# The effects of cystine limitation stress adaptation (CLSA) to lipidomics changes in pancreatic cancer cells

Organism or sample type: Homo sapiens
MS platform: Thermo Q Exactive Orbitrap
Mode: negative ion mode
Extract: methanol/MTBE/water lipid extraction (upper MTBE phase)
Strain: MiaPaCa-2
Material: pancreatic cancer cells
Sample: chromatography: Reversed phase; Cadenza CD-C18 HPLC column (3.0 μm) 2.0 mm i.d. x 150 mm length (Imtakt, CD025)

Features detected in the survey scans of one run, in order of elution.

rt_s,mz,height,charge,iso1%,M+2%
476,371.1351,7.2e4,-,-,-
476,551.2707,7.0e4,-,-,-
476,211.1345,6.7e4,-,-,-
476,566.2479,6.2e4,-,-,-
476,449.1672,6.1e4,-,-,-
476,228.0283,5.9e4,-,-,-
476,365.1463,5.8e4,-,-,-
478,213.0386,1.1e5,-,-,-
478,343.1767,1.1e5,-,-,-
478,535.2392,1.0e5,-,-,-
478,255.1967,9.6e4,-,-,-
478,337.0296,9.4e4,-,-,-
478,285.2072,9.3e4,-,-,-
478,245.1396,9.0e4,-,-,-
478,202.0809,9.0e4,-,-,-
478,635.2936,8.7e4,-,-,-
478,417.2136,8.6e4,-,-,-
478,362.1546,8.1e4,-,-,-
478,213.0159,8.0e4,-,-,-
478,461.1664,7.9e4,-,-,-
478,405.2136,7.9e4,-,-,-
478,319.0390,7.8e4,-,-,-
478,333.0181,7.7e4,-,-,-
478,351.1665,7.4e4,-,-,-
478,405.1403,7.2e4,-,-,-
478,429.1766,7.1e4,-,-,-
478,492.2092,7.0e4,-,-,-
478,178.8437,6.8e4,-,-,-
478,285.1709,6.3e4,-,-,-
478,332.1436,6.0e4,-,-,-
478,323.0905,5.5e4,-,-,-
481,365.2468,2.7e5,-,-,-
481,526.2143,1.2e5,-,-,-
481,163.0410,1.0e5,-,-,-
481,385.1503,9.0e4,-,-,-
481,246.1066,8.2e4,-,-,-
481,438.1624,7.7e4,-,-,-
481,263.0772,7.2e4,-,-,-
481,277.0930,7.2e4,-,-,-
481,191.0143,7.0e4,-,-,-
481,424.1824,6.7e4,-,-,-
481,279.1086,6.5e4,-,-,-
481,339.0088,6.5e4,-,-,-
481,285.2436,6.4e4,-,-,-
483,403.2678,1.6e5,-,-,-
483,367.2437,1.3e5,-,-,-
483,396.1515,1.0e5,-,-,-
483,341.0046,9.8e4,-,-,-
483,463.1824,9.6e4,-,-,-
483,275.0773,9.1e4,-,-,-
483,563.2721,7.8e4,-,-,-
483,494.2247,7.6e4,-,-,-
483,468.1724,7.4e4,-,-,-
483,491.2497,7.0e4,-,-,-
483,501.1965,7.0e4,-,-,-
483,440.1778,6.6e4,-,-,-
483,357.1920,6.3e4,-,-,-
483,201.0411,5.8e4,-,-,-
483,399.1663,5.7e4,-,-,-
483,326.9041,5.6e4,-,-,-
486,156.9818,1.3e5,-,-,-
486,549.2551,1.1e5,-,-,-
486,428.1880,1.0e5,-,-,-
486,489.1975,8.2e4,-,-,-
486,241.9965,6.3e4,-,-,-
486,219.1030,6.1e4,-,-,-
486,165.0565,5.4e4,-,-,-
489,159.9764,3.6e5,-,-,-
489,393.1772,1.4e5,-,-,-
489,549.1642,7.7e4,-,-,-
489,505.1382,6.7e4,-,-,-
489,301.0120,6.0e4,-,-,-
489,264.9345,5.6e4,-,-,-
489,555.2677,5.0e4,-,-,-
491,301.1942,1.1e5,-,-,-
491,145.9245,9.3e4,-,-,-
491,376.1702,8.4e4,-,-,-
491,327.1452,8.2e4,-,-,-
491,449.2398,5.9e4,-,-,-
491,575.2720,5.6e4,-,-,-
491,415.0213,5.3e4,-,-,-
493,250.1450,8.8e4,-,-,-
493,305.0233,8.8e4,-,-,-
493,506.3253,8.0e4,-,-,-
493,338.1095,7.3e4,-,-,-
496,163.0522,1.1e5,-,-,-
496,357.1186,7.8e4,-,-,-
496,166.0517,7.1e4,-,-,-
498,418.2815,2.3e5,1,14,-
498,194.9249,8.9e4,-,-,-
498,464.2225,6.5e4,-,-,-
498,153.0566,6.5e4,-,-,-
499,503.2499,7.7e4,-,-,-
499,523.2393,7.4e4,-,-,-
499,480.2092,7.3e4,-,-,-
499,605.2822,7.0e4,-,-,-
499,271.1551,6.3e4,-,-,-
499,469.2793,5.6e4,-,-,-
499,570.2417,5.3e4,-,-,-
499,415.1229,5.2e4,-,-,-
499,293.1243,5.0e4,-,-,-
501,230.9865,1.1e5,-,-,-
501,548.2968,9.8e4,-,-,-
501,472.8827,6.4e4,-,-,-
501,274.1378,5.1e4,-,-,-
503,424.1827,7.1e4,-,-,-
503,593.2823,7.1e4,-,-,-
503,419.0331,7.0e4,-,-,-
503,492.2091,6.1e4,-,-,-
503,423.0082,5.9e4,-,-,-
503,289.0117,5.8e4,-,-,-
503,535.2759,5.7e4,-,-,-
503,393.1409,5.2e4,-,-,-
503,584.2580,5.2e4,-,-,-
503,257.1760,4.8e4,-,-,-
505,427.3070,2.0e5,-,-,-
505,220.9686,1.4e5,-,-,-
505,380.1564,9.6e4,-,-,-
505,277.1294,8.6e4,-,-,-
505,410.1673,8.6e4,-,-,-
505,487.1805,8.1e4,-,-,-
505,415.1976,7.4e4,-,-,-
505,352.1252,7.3e4,-,-,-
505,429.2835,7.0e4,-,-,-
505,434.1671,7.0e4,-,-,-
505,369.0358,6.7e4,-,-,-
505,498.2197,6.6e4,-,-,-
505,191.9470,6.5e4,-,-,-
505,256.9552,6.4e4,-,-,-
505,519.2077,6.3e4,-,-,-
505,162.0205,6.3e4,-,-,-
505,582.2419,5.5e4,-,-,-
505,277.1446,5.3e4,-,-,-
505,438.1622,5.3e4,-,-,-
505,487.2187,5.2e4,-,-,-
507,299.9193,1.4e5,-,-,-
507,223.0204,1.1e5,-,-,-
507,187.9425,8.6e4,-,-,-
507,438.1983,5.7e4,-,-,-
507,455.0142,5.2e4,-,-,-
509,457.3174,1.4e5,-,-,-
509,373.1126,8.5e4,-,-,-
509,427.2857,8.2e4,-,-,-
509,528.2297,6.1e4,-,-,-
509,242.1765,5.7e4,-,-,-
509,241.0333,5.1e4,-,-,-
509,380.1200,4.9e4,-,-,-
509,299.1866,4.9e4,-,-,-
511,503.1754,9.1e4,-,-,-
511,464.1779,8.4e4,-,-,-
511,428.3102,8.0e4,-,-,-
511,386.1407,7.9e4,-,-,-
511,336.0938,6.2e4,-,-,-
511,168.9901,5.5e4,-,-,-
511,147.0308,5.0e4,-,-,-
511,274.9960,4.8e4,-,-,-
513,477.2861,6.0e4,-,-,-
513,554.2476,6.0e4,-,-,-
513,287.2228,5.4e4,-,-,-
513,395.1929,4.8e4,-,-,-
515,355.2647,9.5e4,-,-,-
515,567.2672,6.9e4,-,-,-
515,332.9220,6.3e4,-,-,-
515,445.1336,5.6e4,-,-,-
515,172.0704,5.6e4,-,-,-
515,545.2226,5.4e4,-,-,-
515,399.1663,5.4e4,-,-,-
515,589.2510,5.1e4,-,-,-
515,379.1976,4.8e4,-,-,-
516,349.2422,1.4e5,-,-,-
516,453.1978,5.4e4,-,-,-
516,183.1033,4.7e4,-,-,-
519,371.0962,6.1e4,-,-,-
519,346.1592,4.9e4,-,-,-
519,549.2173,4.8e4,-,-,-
519,494.1879,4.8e4,-,-,-
522,561.2568,5.7e4,-,-,-
522,319.0026,5.1e4,-,-,-
524,351.1867,1.2e5,-,-,-
526,144.9243,5.7e5,-,-,-
526,353.1836,9.1e4,-,-,-
526,189.9218,7.7e4,-,-,-
526,156.9818,7.2e4,-,-,-
528,145.9245,9.7e4,-,-,-
528,208.1429,6.1e4,-,-,-
528,146.9395,6.1e4,-,-,-
528,160.9363,4.9e4,-,-,-
530,327.2544,1.3e5,-,-,-
530,403.1236,5.5e4,-,-,-
530,380.1202,5.3e4,-,-,-
534,221.0671,5.0e4,-,-,-
534,227.0549,5.0e4,-,-,-
536,153.0202,5.2e4,-,-,-
536,178.8439,4.9e4,-,-,-
538,311.2594,7.1e4,-,-,-
538,445.1334,5.8e4,-,-,-
540,207.9317,1.7e5,-,-,-
540,187.9425,7.2e4,-,-,-
540,209.9273,7.0e4,-,-,-
540,478.1936,5.9e4,-,-,-
540,348.8593,5.7e4,-,-,-
540,233.9308,5.1e4,-,-,-
540,583.2622,4.8e4,-,-,-
542,155.0359,7.1e4,-,-,-
542,186.1142,5.9e4,-,-,-
544,257.0057,5.9e4,-,-,-
544,447.1495,5.5e4,-,-,-
544,434.1667,4.8e4,-,-,-
546,299.2594,1.8e5,-,-,-
546,420.1514,1.0e5,-,-,-
546,190.0153,7.4e4,-,-,-
546,349.1871,6.8e4,-,-,-
546,471.3328,6.7e4,-,-,-
546,402.0069,5.6e4,-,-,-
546,357.1185,5.1e4,-,-,-
546,449.1666,5.1e4,-,-,-
548,306.1278,6.7e4,-,-,-
548,339.2543,6.4e4,-,-,-
548,159.0307,5.4e4,-,-,-
550,297.9590,6.9e4,-,-,-
553,221.0671,6.4e4,-,-,-
553,511.2399,6.2e4,-,-,-
553,554.2480,6.2e4,-,-,-
555,461.1661,6.1e4,-,-,-
557,226.9665,7.4e4,-,-,-
557,191.9470,6.5e4,-,-,-
557,561.2566,5.5e4,-,-,-
557,265.9506,5.2e4,-,-,-
559,353.1836,1.1e5,-,-,-
559,232.9320,6.3e4,-,-,-
559,523.2398,5.8e4,-,-,-
559,269.1394,5.0e4,-,-,-
562,351.1867,1.6e5,-,-,-
562,946.3573,1.1e5,1,52,-
562,469.0296,7.7e4,-,-,-
562,438.1622,6.3e4,-,-,-
564,443.1924,5.3e4,-,-,-
567,144.9243,5.1e5,-,-,-
567,289.1941,3.1e5,1,17,27
567,145.9245,6.3e4,-,-,-
569,412.1564,1.2e5,-,-,-
569,267.2330,1.1e5,-,-,-
569,487.2185,6.4e4,-,-,-
569,156.9818,6.4e4,-,-,-
569,257.0056,5.8e4,-,-,-
569,277.1446,5.2e4,-,-,-
569,967.1683,5.2e4,-,-,-
571,361.2388,2.6e5,1,22,-
571,313.2387,8.5e4,-,-,-
571,531.2070,6.8e4,-,-,-
571,264.9916,6.8e4,-,-,-
571,577.2878,5.9e4,-,-,-
571,315.2544,5.3e4,-,-,-
571,577.2509,5.3e4,-,-,-
571,313.1658,4.9e4,-,-,-
571,405.2137,4.7e4,-,-,-
572,549.2173,5.7e4,-,-,-
572,440.1780,5.3e4,-,-,-
572,497.2241,5.1e4,-,-,-
572,274.1377,5.0e4,-,-,-
572,178.8435,4.8e4,-,-,-
572,333.0185,4.8e4,-,-,-
575,401.1454,7.7e4,-,-,-
575,257.1761,5.7e4,-,-,-
575,519.2080,5.4e4,-,-,-
575,451.0392,4.9e4,-,-,-
577,328.9040,8.1e4,-,-,-
577,443.1544,7.7e4,-,-,-
577,405.1403,4.8e4,-,-,-
579,609.2793,5.4e4,-,-,-
579,415.1228,4.7e4,-,-,-
581,554.3843,3.3e5,1,37,-
581,415.3072,8.5e4,-,-,-
581,343.1766,6.6e4,-,-,-
581,311.2230,4.9e4,-,-,-
581,495.2450,4.8e4,-,-,-
584,423.0080,5.4e4,-,-,-
586,429.1386,9.8e4,-,-,-
586,371.0963,6.9e4,-,-,-
586,424.1465,6.3e4,-,-,-
586,561.2192,5.7e4,-,-,-
586,304.1121,5.4e4,-,-,-
586,453.1982,5.3e4,-,-,-
588,265.9507,5.9e4,-,-,-
588,257.0668,5.8e4,-,-,-
588,174.0860,5.7e4,-,-,-
588,215.1656,5.3e4,-,-,-
588,303.9138,5.2e4,-,-,-
588,269.1758,4.9e4,-,-,-
589,186.0860,5.2e4,-,-,-
591,190.9291,2.8e5,-,-,-
591,485.3487,1.4e5,1,32,-
591,190.0153,6.4e4,-,-,-
591,233.0670,6.2e4,-,-,-
591,410.1673,5.7e4,-,-,-
591,365.1461,4.8e4,-,-,-
594,532.3018,8.7e4,-,-,-
594,349.0131,6.2e4,-,-,-
596,248.0858,5.0e4,-,-,-
596,186.1142,4.9e4,-,-,-
598,578.3493,2.4e5,1,27,-
598,561.3594,2.3e5,1,40,-
598,331.2645,9.3e4,-,-,-
598,551.3287,7.0e4,-,-,-
598,315.2546,5.1e4,-,-,-
598,485.0013,4.8e4,-,-,-
600,219.1031,6.4e4,-,-,-
602,604.3648,3.5e5,1,32,-
602,587.3748,3.5e5,1,42,-
602,207.9317,1.2e5,-,-,-
602,655.3633,7.2e4,-,-,-
602,166.0518,5.3e4,-,-,-
602,256.9553,5.2e4,-,-,-
602,341.1245,4.9e4,-,-,-
602,507.2448,4.9e4,-,-,-
605,577.3463,8.8e4,-,-,-
605,423.2790,8.6e4,-,-,-
605,563.2357,6.4e4,-,-,-
605,505.1918,5.4e4,-,-,-
605,285.1710,4.8e4,-,-,-
605,400.9099,4.7e4,-,-,-
606,525.3799,6.4e4,-,-,-
606,191.0144,4.8e4,-,-,-
609,491.2504,4.9e4,-,-,-
611,489.1842,2.1e5,1,29,85
611,197.9638,8.5e4,-,-,-
611,506.1750,8.2e4,-,-,-
611,281.0255,6.2e4,-,-,-
611,283.2644,5.8e4,-,-,-
611,437.0234,5.4e4,-,-,-
611,473.1654,4.7e4,-,-,-
614,327.2545,3.0e5,-,-,-
614,299.2594,2.0e5,-,-,-
614,508.1722,7.0e4,-,-,-
614,461.1663,5.3e4,-,-,-
614,165.0564,4.9e4,-,-,-
614,211.0618,4.8e4,-,-,-
616,190.9292,4.5e5,-,-,-
616,249.9782,4.5e5,-,-,-
616,189.9323,3.2e5,-,-,-
616,299.9193,2.5e5,-,-,-
616,207.9317,2.1e5,-,-,-
618,381.1772,4.8e4,-,-,-
618,393.1411,4.7e4,-,-,-
621,328.2579,7.0e4,-,-,-
621,333.9385,6.6e4,-,-,-
623,372.3124,2.3e5,-,-,-
623,241.9967,7.1e4,-,-,-
626,479.3380,1.3e5,-,-,-
628,191.9470,4.8e4,-,-,-
630,400.1563,3.0e5,-,-,-
630,269.1395,7.9e4,-,-,-
630,507.2081,7.7e4,-,-,-
630,583.2618,5.8e4,-,-,-
630,445.2447,5.5e4,-,-,-
630,311.2231,5.4e4,-,-,-
630,394.9765,5.0e4,-,-,-
630,369.0362,5.0e4,-,-,-
630,404.2012,4.9e4,-,-,-
632,213.1502,1.5e5,-,-,-
632,159.9765,1.5e5,-,-,-
632,393.1775,1.3e5,-,-,-
632,459.1873,1.2e5,-,-,-
632,225.1137,9.7e4,-,-,-
632,371.1714,9.5e4,-,-,-
632,293.1760,9.4e4,-,-,-
632,407.1563,9.2e4,-,-,-
632,241.0335,8.6e4,-,-,-
632,563.2722,8.4e4,-,-,-
632,387.1288,8.4e4,-,-,-
632,277.0930,8.0e4,-,-,-
632,417.1400,7.6e4,-,-,-
632,297.1345,7.5e4,-,-,-
632,371.1351,7.0e4,-,-,-
632,194.0829,6.8e4,-,-,-
634,403.1617,3.6e5,-,-,-
634,317.1608,3.1e5,-,-,-
634,505.1790,2.9e5,-,-,-
634,477.2347,2.9e5,-,-,-
634,359.1716,2.7e5,-,-,-
634,347.1715,2.3e5,-,-,-
634,433.1720,2.3e5,-,-,-
634,522.1700,2.2e5,-,-,-
634,289.0931,2.2e5,-,-,-
634,454.1933,2.1e5,-,-,-
634,343.1401,2.1e5,-,-,-
634,461.2397,2.0e5,-,-,-
634,498.2197,2.0e5,-,-,-
634,431.2291,2.0e5,-,-,-
634,526.2140,1.9e5,-,-,-
634,507.1767,1.9e5,-,-,-
634,321.1195,1.8e5,-,-,-
634,482.1884,1.8e5,-,-,-
634,492.2093,1.7e5,-,-,-
634,553.2497,1.6e5,1,47,-
634,451.1825,1.6e5,-,-,-
634,494.2247,1.5e5,-,-,-
634,551.2706,1.4e5,-,-,-
634,385.1506,1.3e5,-,-,-
634,431.1555,1.3e5,-,-,-
